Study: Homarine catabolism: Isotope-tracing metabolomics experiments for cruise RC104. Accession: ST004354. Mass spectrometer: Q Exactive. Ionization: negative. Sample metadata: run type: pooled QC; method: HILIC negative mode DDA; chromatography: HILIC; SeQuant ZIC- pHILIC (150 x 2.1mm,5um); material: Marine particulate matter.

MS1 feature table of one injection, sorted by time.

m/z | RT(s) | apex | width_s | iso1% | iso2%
142.9163 | 705 | 1.5e4 | 36 | - | -
267.0723 | 706 | 2.1e4 | 24 | - | -
338.8960 | 706 | 2.0e4 | 10 | - | -
212.2372 | 706 | 1.6e4 | 8 | - | -
106.9425 | 708 | 3.3e4 | 78 | - | -
212.1326 | 708 | 2.9e4 | 33 | - | -
125.8980 | 708 | 1.7e4 | 80 | - | -
61.0008 | 709 | 8.7e4 | 17 | - | -
280.1039 | 709 | 2.1e4 | 14 | - | -
99.9689 | 709 | 1.5e4 | 29 | - | -
331.1148 | 710 | 4.0e4 | 17 | - | -
212.0173 | 710 | 3.5e4 | 19 | - | -
138.0186 | 710 | 2.4e4 | 120 | - | -
98.9728 | 710 | 2.0e4 | 25 | - | -
185.0411 | 710 | 1.4e4 | 14 | - | -
167.0430 | 710 | 1.3e4 | 11 | - | -
136.0506 | 711 | 7.3e4 | 14 | - | -
127.0502 | 711 | 2.2e4 | 25 | - | -
65.9973 | 711 | 1.6e4 | 17 | - | -
203.9284 | 711 | 1.4e4 | 56 | - | -
139.0503 | 711 | 1.3e4 | 52 | - | -
121.0032 | 711 | 1.2e4 | 14 | - | -
96.9762 | 713 | 6.8e4 | 6 | - | -
186.0778 | 713 | 3.0e4 | 6 | - | -
155.9994 | 713 | 2.6e4 | 50 | - | -
215.0823 | 713 | 2.2e4 | 22 | - | -
133.0397 | 713 | 1.6e4 | 22 | - | -
202.0729 | 713 | 1.4e4 | 25 | - | -
286.8884 | 713 | 1.3e4 | 51 | - | -
174.9403 | 714 | 4.2e4 | 47 | - | -
173.0826 | 714 | 2.1e4 | 26 | - | -
201.0189 | 714 | 2.0e4 | 19 | - | -
160.0507 | 714 | 1.7e4 | 8 | - | -
146.0350 | 714 | 1.6e4 | 24 | - | -
135.9816 | 714 | 1.4e4 | 55 | - | -
138.0299 | 714 | 1.4e4 | 15 | - | -
173.0448 | 715 | 2.4e4 | 25 | - | -
212.0551 | 716 | 1.0e5 | 33 | - | -
190.9743 | 716 | 6.8e4 | 37 | - | -
238.9484 | 716 | 2.6e4 | 27 | - | -
275.8912 | 716 | 2.2e4 | 17 | - | -
232.9239 | 716 | 1.7e4 | 17 | - | -
303.8762 | 716 | 1.7e4 | 23 | - | -
306.8999 | 716 | 1.5e4 | 52 | - | -
239.1398 | 716 | 1.4e4 | 43 | - | -
61.0005 | 718 | 1.1e5 | 13 | - | -
188.9537 | 718 | 5.9e4 | 43 | - | -
96.9762 | 718 | 5.7e4 | 37 | - | -
180.9573 | 718 | 4.5e4 | 61 | - | -
280.9056 | 718 | 3.5e4 | 50 | - | -
191.9750 | 718 | 2.6e4 | 53 | - | -
233.9061 | 718 | 1.6e4 | 10 | - | -
230.9670 | 718 | 1.5e4 | 43 | - | -
198.0782 | 718 | 1.5e4 | 10 | - | -
61.0256 | 718 | 1.4e4 | 31 | - | -
254.9011 | 718 | 1.3e4 | 10 | - | -
122.0348 | 719 | 6.2e4 | 14 | - | -
148.0507 | 719 | 6.1e4 | 15 | - | -
130.0400 | 719 | 5.4e4 | 14 | - | -
118.0399 | 719 | 5.2e4 | 13 | - | -
133.0509 | 719 | 5.0e4 | 13 | - | -
159.0667 | 719 | 3.8e4 | 13 | - | -
147.0666 | 719 | 3.3e4 | 19 | - | -
175.0618 | 719 | 3.0e4 | 13 | - | -
113.0345 | 719 | 2.9e4 | 17 | - | -
253.9025 | 719 | 2.6e4 | 40 | - | -
245.9137 | 719 | 2.1e4 | 46 | - | -
298.9034 | 719 | 2.1e4 | 38 | - | -
262.9014 | 719 | 2.0e4 | 31 | - | -
146.0713 | 719 | 1.9e4 | 43 | - | -
120.0192 | 719 | 1.5e4 | 23 | - | -
116.0243 | 719 | 1.5e4 | 25 | - | -
199.1697 | 719 | 1.5e4 | 66 | - | -
273.9251 | 719 | 1.4e4 | 50 | - | -
166.0614 | 719 | 1.3e4 | 9 | - | -
341.1088 | 720 | 8.6e4 | 18 | - | -
221.1541 | 720 | 1.7e4 | 80 | - | -
211.2806 | 722 | 4.7e4 | 18 | - | -
90.9323 | 722 | 2.6e4 | 64 | - | -
212.0257 | 722 | 1.8e4 | 52 | - | -
156.9386 | 722 | 1.7e4 | 77 | - | -
220.9162 | 722 | 1.7e4 | 42 | - | -
316.9015 | 722 | 1.5e4 | 47 | - | -
131.0451 | 723 | 4.9e4 | 9 | - | -
346.0559 | 723 | 2.2e4 | 21 | - | -
315.8826 | 723 | 1.3e4 | 12 | - | -
61.0022 | 724 | 1.5e4 | 27 | - | -
238.9073 | 724 | 1.3e4 | 38 | - | -
291.8688 | 724 | 1.2e4 | 26 | - | -
272.9242 | 725 | 5.2e4 | 48 | - | -
207.9526 | 725 | 3.0e4 | 45 | - | -
212.1326 | 725 | 2.9e4 | 20 | - | -
61.0167 | 725 | 2.9e4 | 9 | - | -
187.9300 | 725 | 1.4e4 | 17 | - | -
274.9092 | 725 | 1.2e4 | 31 | - | -
61.0007 | 727 | 1.0e5 | 18 | - | -
314.8812 | 727 | 3.2e4 | 33 | - | -
304.8866 | 727 | 2.0e4 | 10 | - | -
174.9736 | 727 | 1.9e4 | 33 | - | -
134.9808 | 728 | 7.1e4 | 69 | - | -
208.9493 | 728 | 4.0e4 | 43 | - | -
188.0558 | 728 | 1.6e4 | 13 | - | -
166.0284 | 728 | 1.4e4 | 12 | - | -
90.9646 | 728 | 1.3e4 | 33 | - | -
224.9272 | 728 | 1.3e4 | 33 | - | -
145.0496 | 730 | 8.8e4 | 19 | - | -
214.9333 | 730 | 5.6e4 | 58 | - | -
192.9718 | 730 | 2.7e4 | 58 | - | -
274.9220 | 730 | 1.6e4 | 53 | - | -
312.8753 | 730 | 1.6e4 | 37 | - | -
271.9006 | 730 | 1.4e4 | 17 | - | -
92.9277 | 730 | 1.3e4 | 20 | - | -
211.9171 | 731 | 1.8e4 | 18 | - | -
295.8873 | 731 | 1.5e4 | 51 | - | -
61.0167 | 732 | 3.0e4 | 8 | - | -
256.9465 | 732 | 2.8e4 | 15 | - | -
241.8949 | 732 | 2.4e4 | 48 | - | -
133.9841 | 733 | 6.8e4 | 74 | - | -
212.0187 | 733 | 2.7e4 | 11 | - | -
116.8986 | 733 | 1.5e4 | 23 | - | -
181.0135 | 735 | 2.8e4 | 25 | - | -
283.8798 | 735 | 2.7e4 | 7 | - | -
211.0667 | 735 | 1.6e4 | 17 | - | -
135.0347 | 735 | 1.2e4 | 27 | - | -
159.0668 | 736 | 4.0e4 | 9 | - | -
90.0085 | 736 | 2.8e4 | 12 | - | -
140.9183 | 736 | 1.4e4 | 19 | - | -
133.0509 | 737 | 3.6e4 | 15 | - | -
144.0143 | 737 | 2.0e4 | 12 | - | -
66.0085 | 737 | 1.7e4 | 20 | - | -
235.9533 | 738 | 1.7e4 | 21 | - | -
272.0542 | 739 | 3.6e4 | 14 | - | -
114.9005 | 739 | 2.7e4 | 21 | - | -
184.0067 | 739 | 2.6e4 | 12 | - | -
143.0340 | 739 | 1.6e4 | 15 | - | -
94.9630 | 741 | 5.3e4 | 46 | - | -
211.2805 | 741 | 4.5e4 | 15 | - | -
104.0341 | 742 | 5.6e4 | 18 | - | -
146.9649 | 742 | 4.0e4 | 12 | - | -
61.0157 | 742 | 2.6e4 | 24 | - | -
315.0685 | 742 | 2.2e4 | 11 | - | -
168.0270 | 743 | 8.6e4 | 21 | - | -
259.9938 | 743 | 5.8e4 | 21 | - | -
226.0179 | 743 | 4.5e4 | 22 | - | -
151.0554 | 743 | 3.1e4 | 17 | - | -
241.9956 | 743 | 3.0e4 | 18 | - | -
150.0583 | 743 | 2.6e4 | 19 | - | -
150.0520 | 743 | 2.5e4 | 17 | - | -
107.0653 | 743 | 2.1e4 | 11 | - | -
331.0460 | 743 | 1.9e4 | 11 | - | -
160.0507 | 743 | 1.8e4 | 25 | - | -
117.0909 | 743 | 1.7e4 | 32 | - | -
103.0518 | 743 | 1.7e4 | 15 | - | -
135.0553 | 743 | 1.5e4 | 45 | - | -
187.0619 | 743 | 1.5e4 | 16 | - | -
129.0309 | 743 | 1.2e4 | 8 | - | -
134.0349 | 745 | 5.8e4 | 21 | - | -
105.0446 | 745 | 5.8e4 | 21 | - | -
131.0352 | 745 | 5.5e4 | 7 | - | -
101.0596 | 745 | 5.4e4 | 173 | - | -
244.0161 | 745 | 3.9e4 | 22 | - | -
133.0509 | 746 | 5.2e4 | 21 | - | -
149.0549 | 746 | 4.3e4 | 14 | - | -
121.0283 | 746 | 3.6e4 | 9 | - | -
65.9973 | 746 | 2.0e4 | 23 | - | -
106.0682 | 746 | 1.7e4 | 14 | - | -
138.9134 | 746 | 1.3e4 | 41 | - | -
371.0254 | 746 | 1.3e4 | 8 | - | -
88.0027 | 747 | 3.3e4 | 9 | - | -
275.9714 | 747 | 2.3e4 | 18 | - | -
284.0087 | 747 | 2.3e4 | 19 | - | -
61.0020 | 747 | 1.7e4 | 37 | - | -
246.0136 | 747 | 1.6e4 | 8 | - | -
146.9649 | 749 | 3.4e4 | 20 | - | -
146.0237 | 749 | 2.5e4 | 126 | - | -
148.0517 | 749 | 1.4e4 | 9 | - | -
112.9844 | 750 | 3.8e4 | 94 | - | -
317.9844 | 750 | 1.6e4 | 21 | - | -
208.0197 | 750 | 1.6e4 | 10 | - | -
212.0258 | 750 | 1.5e4 | 64 | - | -
116.8986 | 750 | 1.3e4 | 6 | - | -
244.0589 | 751 | 5.9e4 | 15 | - | -
61.0170 | 751 | 5.3e4 | 7 | - | -
61.9980 | 751 | 3.5e4 | 68 | - | -
212.2372 | 751 | 1.7e4 | 21 | - | -
134.0480 | 751 | 1.2e4 | 9 | - | -
141.0004 | 752 | 7.5e4 | 139 | - | -
157.0149 | 752 | 6.3e4 | 115 | - | -
182.0581 | 752 | 3.7e4 | 20 | - | -
131.0339 | 752 | 3.5e4 | 20 | - | -
78.9578 | 752 | 3.1e4 | 15 | - | -
61.0167 | 752 | 2.8e4 | 7 | - | -
174.0876 | 752 | 2.4e4 | 16 | - | -
284.2676 | 752 | 1.6e4 | 138 | - | -
211.9121 | 752 | 1.5e4 | 18 | - | -
98.0235 | 754 | 4.9e4 | 149 | - | -
503.1618 | 754 | 3.1e4 | 33 | - | -
519.1564 | 754 | 2.3e4 | 13 | - | -
299.9864 | 754 | 2.1e4 | 23 | - | -
61.0256 | 754 | 1.7e4 | 27 | - | -
61.0027 | 754 | 1.6e4 | 22 | - | -
160.0606 | 755 | 2.3e4 | 22 | - | -
355.0016 | 755 | 1.7e4 | 14 | - | -
61.1148 | 756 | 7.6e4 | 29 | - | -
211.2806 | 756 | 4.1e4 | 14 | - | -
339.0239 | 756 | 2.1e4 | 16 | - | -
300.0488 | 756 | 2.0e4 | 10 | - | -
118.0035 | 756 | 1.8e4 | 54 | - | -
339.0366 | 756 | 1.4e4 | 19 | - | -
145.0510 | 757 | 8.3e4 | 10 | - | -
124.0505 | 757 | 4.1e4 | 9 | - | -
110.0348 | 757 | 3.5e4 | 9 | - | -
131.0815 | 757 | 2.2e4 | 18 | - | -
90.0085 | 757 | 2.1e4 | 8 | - | -
100.0027 | 757 | 1.7e4 | 32 | - | -
164.0457 | 757 | 1.6e4 | 22 | - | -
190.0727 | 757 | 1.6e4 | 14 | - | -
193.0711 | 759 | 5.4e4 | 14 | - | -
161.0446 | 759 | 3.7e4 | 25 | - | -
665.2149 | 759 | 2.9e4 | 20 | - | -
172.0090 | 760 | 2.3e4 | 6 | - | -
159.0289 | 760 | 2.0e4 | 32 | - | -
194.9053 | 760 | 1.5e4 | 31 | - | -
88.0391 | 761 | 8.1e4 | 122 | - | -
681.2088 | 762 | 1.2e4 | 13 | - | -
80.9155 | 764 | 4.3e4 | 76 | - | -
136.8621 | 764 | 2.6e4 | 26 | - | -
187.9871 | 765 | 3.2e4 | 18 | - | -
61.0360 | 765 | 3.1e4 | 19 | - | -
275.8911 | 765 | 2.1e4 | 18 | - | -
61.0042 | 765 | 1.3e4 | 40 | - | -
154.0112 | 766 | 2.4e4 | 17 | - | -
164.0457 | 766 | 1.5e4 | 8 | - | -
230.0004 | 766 | 1.2e4 | 14 | - | -
121.0283 | 768 | 3.7e4 | 17 | - | -
129.0182 | 768 | 2.5e4 | 21 | - | -
133.0326 | 768 | 1.4e4 | 13 | - | -
245.9780 | 769 | 2.1e4 | 18 | - | -
145.0510 | 771 | 9.5e4 | 12 | - | -
134.0349 | 771 | 6.8e4 | 6 | - | -
90.0085 | 771 | 3.4e4 | 9 | - | -
198.0780 | 771 | 2.1e4 | 33 | - | -
133.0396 | 771 | 2.0e4 | 36 | - | -
173.0825 | 771 | 1.6e4 | 46 | - | -
274.8810 | 771 | 1.4e4 | 13 | - | -
99.9690 | 771 | 1.3e4 | 19 | - | -
133.0262 | 771 | 1.2e4 | 16 | - | -
61.0169 | 772 | 6.5e4 | 7 | - | -
138.0663 | 772 | 3.4e4 | 5 | - | -
341.1088 | 772 | 2.7e4 | 16 | - | -
212.2370 | 772 | 2.2e4 | 12 | - | -
245.9137 | 772 | 1.4e4 | 15 | - | -
121.0283 | 773 | 4.5e4 | 10 | - | -
96.0078 | 773 | 2.1e4 | 20 | - | -
61.0364 | 774 | 1.9e4 | 13 | - | -
226.9638 | 774 | 1.6e4 | 13 | - | -
300.0490 | 774 | 1.3e4 | 6 | - | -
61.0008 | 775 | 1.1e5 | 20 | - | -
147.0289 | 776 | 1.1e5 | 31 | - | -
92.9661 | 776 | 2.0e4 | 16 | - | -
294.8767 | 776 | 1.4e4 | 16 | - | -
117.9275 | 776 | 1.3e4 | 48 | - | -
198.9555 | 778 | 3.0e4 | 116 | - | -
323.0286 | 778 | 2.4e4 | 20 | - | -
92.9743 | 778 | 1.9e4 | 68 | - | -
212.1228 | 778 | 1.9e4 | 57 | - | -
210.9860 | 778 | 1.7e4 | 8 | - | -
415.1458 | 779 | 8.3e4 | 16 | 19 | -
246.9296 | 779 | 1.6e4 | 20 | - | -
606.0741 | 779 | 1.5e4 | 16 | - | -
105.0446 | 781 | 8.9e4 | 26 | - | -
130.0399 | 781 | 7.6e4 | 15 | - | -
147.0666 | 781 | 4.6e4 | 16 | - | -
189.0775 | 781 | 3.1e4 | 12 | - | -
96.0554 | 781 | 2.7e4 | 26 | - | -
146.0350 | 781 | 2.6e4 | 11 | - | -
184.0621 | 781 | 1.8e4 | 22 | - | -
216.0886 | 781 | 1.8e4 | 8 | - | -
140.0455 | 781 | 1.7e4 | 21 | - | -
119.0603 | 781 | 1.6e4 | 47 | - | -
303.8762 | 781 | 1.6e4 | 17 | - | -
61.0052 | 781 | 1.4e4 | 29 | - | -
96.9105 | 781 | 1.4e4 | 26 | - | -
203.0932 | 781 | 1.3e4 | 10 | - | -
264.9430 | 781 | 1.2e4 | 24 | - | -
120.0555 | 782 | 9.0e4 | 26 | - | -
148.0507 | 782 | 8.6e4 | 21 | - | -
131.0352 | 782 | 8.6e4 | 7 | - | -
118.0399 | 782 | 7.3e4 | 7 | - | -
121.0508 | 782 | 7.2e4 | 27 | - | -
163.0617 | 782 | 7.0e4 | 20 | - | -
159.0667 | 782 | 6.3e4 | 8 | - | -
133.0509 | 782 | 6.3e4 | 12 | - | -
171.0668 | 782 | 6.2e4 | 9 | - | -
68.0129 | 782 | 5.5e4 | 7 | - | -
150.0663 | 782 | 5.5e4 | 26 | - | -
157.0510 | 782 | 5.2e4 | 12 | - | -
107.0432 | 782 | 5.1e4 | 31 | - | -
111.0551 | 782 | 4.9e4 | 7 | - | -
186.0778 | 782 | 4.1e4 | 10 | - | -
73.0282 | 782 | 3.5e4 | 72 | - | -
93.0082 | 782 | 3.4e4 | 8 | - | -
146.0713 | 782 | 3.0e4 | 10 | - | -
116.0242 | 782 | 3.0e4 | 12 | - | -
149.0460 | 782 | 2.9e4 | 8 | - | -
125.0345 | 782 | 2.8e4 | 18 | - | -
144.0557 | 782 | 2.8e4 | 13 | - | -
190.0727 | 782 | 2.1e4 | 33 | - | -
152.0456 | 782 | 2.0e4 | 16 | - | -
165.0773 | 782 | 1.9e4 | 10 | - | -
174.0664 | 782 | 1.7e4 | 8 | - | -
139.0502 | 782 | 1.6e4 | 32 | - | -
322.8622 | 782 | 1.6e4 | 16 | - | -
89.0132 | 782 | 1.6e4 | 33 | - | -
138.0298 | 782 | 1.4e4 | 35 | - | -
120.0192 | 782 | 1.4e4 | 26 | - | -
225.0888 | 782 | 1.3e4 | 12 | - | -
61.0034 | 782 | 1.2e4 | 11 | - | -
214.9332 | 783 | 5.1e4 | 30 | - | -
160.0507 | 783 | 2.6e4 | 7 | - | -
166.9272 | 783 | 1.8e4 | 49 | - | -
146.0965 | 783 | 1.7e4 | 58 | - | -
123.0188 | 783 | 1.3e4 | 22 | - | -
101.0232 | 785 | 7.9e4 | 25 | - | -
228.0696 | 785 | 1.9e4 | 105 | - | -
316.9014 | 785 | 1.4e4 | 53 | - | -
167.9963 | 786 | 5.5e4 | 25 | - | -
275.8911 | 786 | 1.5e4 | 15 | - | -
238.9483 | 788 | 3.2e4 | 25 | - | -
399.0462 | 788 | 1.9e4 | 15 | - | -
205.0350 | 788 | 1.6e4 | 11 | - | -
372.8715 | 788 | 1.6e4 | 31 | - | -
221.1541 | 788 | 1.3e4 | 24 | - | -
125.8991 | 789 | 2.7e4 | 9 | - | -
134.9600 | 789 | 2.6e4 | 45 | - | -
275.1250 | 789 | 2.3e4 | 11 | - | -
133.0590 | 789 | 1.6e4 | 30 | - | -
177.0396 | 790 | 1.9e4 | 18 | - | -
61.0039 | 790 | 1.8e4 | 13 | - | -
315.8830 | 791 | 1.4e4 | 54 | - | -
131.0352 | 793 | 6.5e4 | 12 | - | -
173.0461 | 793 | 2.6e4 | 12 | - | -
187.0619 | 793 | 2.2e4 | 13 | - | -
150.0299 | 793 | 1.8e4 | 36 | - | -
293.1760 | 793 | 1.7e4 | 153 | - | -
174.0777 | 793 | 1.4e4 | 23 | - | -
250.8940 | 793 | 1.4e4 | 12 | - | -
183.0669 | 793 | 1.3e4 | 20 | - | -
200.0935 | 793 | 1.2e4 | 23 | - | -
61.0164 | 794 | 4.1e4 | 8 | - | -
245.9136 | 794 | 1.7e4 | 17 | - | -
261.8909 | 794 | 1.3e4 | 9 | - | -
150.9585 | 795 | 4.9e4 | 56 | - | -
103.9189 | 795 | 3.3e4 | 7 | - | -
145.0510 | 797 | 1.0e5 | 8 | - | -
65.0132 | 797 | 7.8e4 | 6 | - | -
107.0239 | 797 | 6.6e4 | 10 | - | -
134.8650 | 797 | 2.4e4 | 81 | - | -
98.0347 | 797 | 1.6e4 | 26 | - | -
233.9061 | 797 | 1.5e4 | 91 | - | -
212.2369 | 797 | 1.5e4 | 8 | - | -
159.0289 | 797 | 1.3e4 | 13 | - | -
103.0388 | 797 | 1.3e4 | 43 | - | -
127.0502 | 797 | 1.3e4 | 41 | - | -
212.0184 | 798 | 3.5e4 | 37 | - | -
108.0191 | 798 | 3.3e4 | 10 | - | -
114.0185 | 798 | 2.9e4 | 6 | - | -
273.1569 | 798 | 2.6e4 | 16 | - | -
192.9718 | 798 | 2.5e4 | 57 | - | -
61.0034 | 798 | 1.6e4 | 23 | - | -
166.9566 | 798 | 1.5e4 | 92 | - | -
421.0755 | 799 | 3.4e4 | 12 | - | -
301.1629 | 799 | 2.4e4 | 18 | - | -
173.9768 | 799 | 1.9e4 | 107 | - | -
304.8862 | 799 | 1.5e4 | 13 | - | -
224.9272 | 800 | 1.8e4 | 111 | - | -
211.0665 | 800 | 1.6e4 | 13 | - | -
140.0107 | 802 | 4.0e4 | 26 | - | -
174.9736 | 802 | 2.5e4 | 70 | - | -
244.9033 | 802 | 2.0e4 | 29 | - | -
61.0257 | 802 | 2.0e4 | 48 | - | -
237.9041 | 802 | 1.5e4 | 14 | - | -
239.1399 | 802 | 1.4e4 | 10 | - | -
135.0348 | 802 | 1.2e4 | 13 | - | -
163.0239 | 803 | 1.3e4 | 22 | - | -
380.8529 | 803 | 1.3e4 | 12 | - | -
94.9918 | 804 | 7.6e4 | 52 | - | -
162.0664 | 804 | 4.1e4 | 7 | - | -
131.0338 | 804 | 2.6e4 | 18 | - | -
149.9617 | 805 | 5.0e4 | 73 | - | -
333.0593 | 805 | 3.7e4 | 19 | - | -
316.8657 | 805 | 1.7e4 | 16 | - | -
229.0115 | 805 | 1.5e4 | 18 | - | -
112.0392 | 805 | 1.5e4 | 94 | - | -
104.0242 | 805 | 1.3e4 | 29 | - | -
212.1242 | 805 | 1.2e4 | 21 | - | -
175.0240 | 807 | 7.0e4 | 16 | - | -
312.8753 | 807 | 2.1e4 | 22 | - | -
353.8495 | 807 | 1.7e4 | 35 | - | -
322.0445 | 807 | 1.3e4 | 12 | - | -
